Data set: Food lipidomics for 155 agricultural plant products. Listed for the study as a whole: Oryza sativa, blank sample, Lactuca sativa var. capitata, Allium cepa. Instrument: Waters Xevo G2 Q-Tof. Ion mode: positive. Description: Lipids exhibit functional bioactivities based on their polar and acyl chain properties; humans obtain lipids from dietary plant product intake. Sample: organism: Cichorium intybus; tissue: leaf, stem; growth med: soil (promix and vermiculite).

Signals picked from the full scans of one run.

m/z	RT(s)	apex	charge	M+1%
1463.958	436	7.0e2	-	-
870.699	436	5.3e2	-	-
692.511	436	3.4e2	-	-
596.467	436	3.4e2	-	-
391.289	436	1.1e3	-	-
1038.880	436	8.0e2	-	-
862.613	436	6.5e2	-	-
712.483	437	1.3e3	-	-
338.338	437	4.4e2	-	-
689.491	437	4.3e2	-	-
907.518	437	3.9e2	-	-
651.396	437	3.3e2	-	-
756.564	437	7.1e2	-	-
862.633	437	7.0e2	-	-
982.278	437	6.0e2	-	-
879.741	437	5.6e2	-	-
784.545	437	5.0e2	-	-
1039.863	437	3.6e2	-	-
842.719	437	8.3e2	-	-
493.507	437	6.4e2	-	-
881.741	437	5.6e2	-	-
868.740	437	5.4e2	-	-
761.588	437	4.3e2	-	-
539.547	437	3.4e2	-	-
980.290	438	8.0e2	-	-
941.661	438	3.2e2	-	-
782.580	438	7.5e2	-	-
697.478	438	6.6e2	-	-
983.273	438	6.2e2	-	-
756.537	438	5.8e2	-	-
673.480	438	4.4e2	-	-
892.743	438	3.9e2	-	-
710.472	438	3.4e2	-	-
564.541	438	1.4e3	-	-
1466.989	438	9.3e2	-	-
784.574	438	5.9e2	1	46
759.566	438	4.9e2	-	-
553.442	438	4.3e2	-	-
596.492	438	4.1e2	-	-
908.514	438	3.4e2	-	-
